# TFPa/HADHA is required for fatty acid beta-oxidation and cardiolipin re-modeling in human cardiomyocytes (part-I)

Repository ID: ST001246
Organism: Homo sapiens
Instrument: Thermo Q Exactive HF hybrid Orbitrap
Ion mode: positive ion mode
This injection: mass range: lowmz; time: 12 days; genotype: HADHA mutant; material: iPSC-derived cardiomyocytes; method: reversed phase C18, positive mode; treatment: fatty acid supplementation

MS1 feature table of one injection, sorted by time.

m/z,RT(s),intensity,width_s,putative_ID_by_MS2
149.0232,3,2.9e6,5,C8H5O3+
149.0233,13,3.0e6,15,C8H5O3+
204.1229,24,1.7e7,2,C9H18NO4+
218.1385,24,9.3e6,2,
163.1155,24,6.4e6,2,
137.0709,24,5.6e6,3,
246.1698,24,4.9e7,2,
232.1542,24,6.1e6,2,C11H22NO4+
317.1147,24,3.4e6,3,
192.1593,24,3.0e6,2,Triisopropanolamine; C9H21NO3 [M+H]+
132.1018,24,2.7e6,2,
170.0810,25,1.1e7,2,
172.1331,27,2.9e6,2,C9H18NO2+
288.2168,28,2.8e6,2,
244.1906,29,1.0e7,2,C13H26NO3+
207.1590,29,9.8e6,2,C10H23O4+
226.1800,29,8.9e6,2,
289.2484,29,4.2e6,2,C15H33N2O3+
266.1725,29,3.0e6,2,
316.2481,31,4.3e6,2,C17H34NO4+
187.1262,33,1.8e7,2,
149.0233,35,2.8e6,2,C8H5O3+
393.2856,38,5.5e7,2,
463.3638,38,1.7e7,2,
376.2590,38,1.3e7,2,C21H34N3O3+
477.3795,38,6.9e6,2,
421.3168,38,4.6e6,2,
368.2793,39,4.6e6,2,CAR 14:2; C21H37NO4 [M+H]+
344.2794,40,2.1e7,2,
388.3055,41,4.0e6,2,CAR 14:0;O; C21H41NO5 [M+H]+
341.2797,42,4.1e7,2,CUDA (internal standard); C19H36N2O3 [M+H]+
278.2477,42,1.6e7,2,C18H32NO+
318.2401,42,5.7e6,2,
428.3843,42,2.8e6,2,
394.2948,44,6.4e6,2,C23H40NO4+
370.2948,44,8.9e7,2,CAR 14:1; C21H39NO4 [M+H]+
414.3209,44,5.7e6,1,CAR 16:1;O; C23H43NO5 [M+H]+
278.2476,44,3.8e7,2,C18H32NO+
294.2425,44,1.6e7,2,C18H32NO2+
341.3159,44,1.1e7,2,
318.2400,44,8.1e6,2,
339.3004,44,3.2e6,3,
149.0233,44,3.0e6,9,C8H5O3+
294.2426,49,7.7e6,7,C18H32NO2+
149.0233,56,3.1e6,8,C8H5O3+
396.3106,56,5.1e6,4,CAR 16:2; C23H41NO4 [M+H]+
286.2739,57,1.4e7,4,
268.2633,57,4.3e6,4,
308.2558,57,3.3e6,4,
372.3106,58,4.8e7,3,
280.2633,58,2.3e7,4,C18H34NO+
343.3318,58,9.6e6,4,
320.2558,58,5.7e6,4,
416.3368,59,4.8e6,4,CAR 16:0;O; C23H45NO5 [M+H]+
267.1855,59,1.3e7,3,C18H23N2+
422.3262,60,9.8e6,3,CAR 18:3; C25H43NO4 [M+H]+
149.0233,61,3.4e6,4,C8H5O3+
296.2583,62,1.7e7,4,C18H34NO2+
341.3161,62,8.1e6,3,
318.2402,62,3.9e6,4,
398.3263,65,8.0e7,3,C23H44NO4 [M]+
226.2164,65,3.2e6,3,
296.2583,67,8.9e6,3,C18H34NO2+
442.3525,67,6.1e6,3,CAR 18:1;O; C25H47NO5 [M+H]+
341.3162,67,3.7e6,3,
269.2011,67,1.5e7,2,6PPD; C18H24N2 [M+H]+
268.1937,67,3.5e6,2,
149.0233,70,3.6e6,8,C8H5O3+
300.2895,71,1.1e7,3,
282.2789,71,3.3e6,3,
322.2715,71,3.2e6,3,
448.3418,72,2.2e7,2,CAR 20:4; C27H45NO4 [M+H]+
298.2739,72,2.8e6,3,C18H36NO2+
424.3418,73,2.0e7,3,C25H46NO4+
466.2927,73,9.7e6,3,LPE 17:1; C22H44NO7P [M+H]+
298.2739,76,7.7e6,5,C18H36NO2+
343.3317,76,6.2e6,6,
424.3418,78,1.3e7,3,C25H46NO4+
280.2633,78,5.6e6,5,C18H34NO+
320.2558,79,3.0e6,5,
325.2275,79,5.8e6,2,C21H29N2O+
478.3213,80,7.5e7,2,C33H40N3+
149.0233,80,4.4e6,5,C8H5O3+
496.3394,81,1.1e7,3,LPC 16:0; C24H50NO7P [M+H]+
149.0233,83,3.6e6,2,C8H5O3+
450.3576,84,5.0e6,3,CAR 20:3; C27H47NO4 [M+H]+
400.3420,87,1.2e8,3,CAR 16:0; C23H45NO4 [M+H]+
228.2321,89,1.6e7,3,
375.3215,89,1.0e7,3,C20H43N2O4+
352.2457,89,4.3e6,2,
170.1175,89,4.1e6,3,C9H16NO2+
172.1331,89,3.3e6,2,
149.0233,89,3.9e6,7,C8H5O3+
510.3551,92,3.3e6,3,
450.3575,94,1.4e7,3,CAR 20:3; C27H47NO4 [M+H]+
149.0233,94,3.9e6,5,C8H5O3+
256.2997,94,4.0e6,3,C17H38N+
375.3214,96,3.9e6,2,
426.3575,96,1.9e8,3,C25H48NO4+
476.3732,98,6.8e6,3,C29H50NO4+
254.2477,99,3.1e7,2,C16H32NO+
149.0233,99,4.6e6,6,C8H5O3+
510.3552,101,5.7e7,3,
532.3371,101,4.4e6,3,
149.0233,102,4.0e6,3,C8H5O3+
174.1277,102,4.8e6,3,2;2;4-Trimethyl-1;2-dihydroquinoline; C12H15N [M+H]+
149.0233,106,4.4e6,7,C8H5O3+
452.3733,110,4.8e6,3,C27H50NO4+
280.2634,118,4.3e6,4,
149.0233,118,5.1e6,9,C8H5O3+
149.0233,120,6.0e6,10,C8H5O3+
268.2635,121,6.5e6,3,C17H34NO+
524.3709,125,8.8e6,3,LPC 18:0; C26H54NO7P [M+H]+
428.3732,131,3.3e7,3,
149.0233,131,5.5e6,5,C8H5O3+
256.2633,135,3.8e7,3,C16H34NO+
149.0233,135,6.0e6,4,C8H5O3+
511.5195,135,5.2e6,2,C32H67N2O2+
454.3889,140,6.6e6,3,CAR 20:1; C27H51NO4 [M+H]+
149.0233,141,6.2e6,5,C8H5O3+
324.2168,143,3.2e6,120,
301.1409,144,3.9e6,44,
327.3367,146,3.4e6,5,
282.2790,147,5.8e8,3,C18H36NO+
563.5507,147,2.0e8,2,C36H71N2O2+
304.2608,147,2.8e7,3,
149.0233,147,9.2e6,4,C8H5O3+
265.2524,147,6.9e6,2,C18H33O+
408.2928,148,8.0e6,3,C24H42NO2S+
563.5510,154,3.0e6,3,C36H71N2O2+
149.0233,155,6.7e6,4,C8H5O3+
270.2791,155,3.4e6,3,C17H36NO+
149.0233,159,8.6e6,4,C8H5O3+
163.1328,160,3.1e6,67,
296.2947,163,9.9e6,3,C19H38NO+
149.0233,166,9.8e6,7,C8H5O3+
228.1958,167,7.9e6,3,C13H26NO2+
431.3840,167,5.0e6,3,
408.3083,167,2.8e6,3,
149.0233,171,1.1e7,4,C8H5O3+
149.0233,174,8.6e6,3,C8H5O3+
228.1958,176,8.9e6,2,C13H26NO2+
431.3840,176,5.6e6,2,
408.3083,176,3.7e6,2,
244.1907,176,3.0e6,2,C13H26NO3+
367.2817,178,3.1e7,3,
345.2998,178,3.7e6,2,
362.3263,178,2.8e6,2,
149.0233,179,1.6e7,5,C8H5O3+
324.2168,179,5.1e6,37,
149.0233,181,1.4e7,5,C8H5O3+
301.1409,181,8.1e6,8,
284.2946,185,5.0e7,2,C18H38NO+
567.5822,185,6.0e6,2,
149.0233,186,1.9e7,2,C8H5O3+
381.2996,187,1.5e7,3,C23H41O4+
819.5954,188,3.0e6,3,
416.3367,188,1.5e8,2,C23H46NO5+
421.2920,188,1.1e8,4,
339.2892,188,1.4e7,3,C21H39O3+
399.3102,188,5.7e6,3,C23H43O5+
149.0233,189,2.3e7,9,C8H5O3+
444.3679,189,5.8e6,3,
479.2508,189,3.5e6,4,
437.2660,189,3.3e6,3,
310.3103,191,6.0e6,4,
301.1410,196,8.6e6,11,
413.2661,198,5.4e6,11,
902.3943,200,3.7e7,2,
885.3677,200,3.1e7,2,
907.3491,200,6.5e6,2,
972.4725,200,5.9e6,2,
930.4253,200,4.4e6,2,
902.8955,200,3.4e6,2,
149.0233,201,1.5e7,6,C8H5O3+
413.2659,205,4.0e7,3,
478.3888,205,2.5e7,2,C29H52NO4+
436.3417,205,2.0e7,2,
492.4044,205,1.0e7,2,
435.3214,205,3.3e6,2,
391.2841,205,2.0e8,2,
149.0233,205,4.1e7,3,C8H5O3+
803.5431,205,1.6e7,2,
163.1328,205,3.0e6,26,
338.3417,208,5.0e6,2,
149.0234,211,1.5e7,5,C8H5O3+
312.3260,217,4.3e6,2,C20H42NO+
149.0233,218,1.7e7,9,C8H5O3+
338.3416,219,4.7e7,3,C22H44NO+
675.6763,219,6.4e6,2,C44H87N2O2+
360.3235,219,5.5e6,3,
301.1410,223,8.4e6,36,
519.4883,227,4.3e6,3,C33H63N2O2+
149.0233,229,1.8e7,6,C8H5O3+
163.1328,231,3.0e6,21,
149.0234,232,1.5e7,2,C8H5O3+
149.0233,234,1.6e7,5,C8H5O3+
344.2948,236,7.0e6,3,
149.0233,239,1.6e7,3,C8H5O3+
186.0581,243,9.1e6,88,
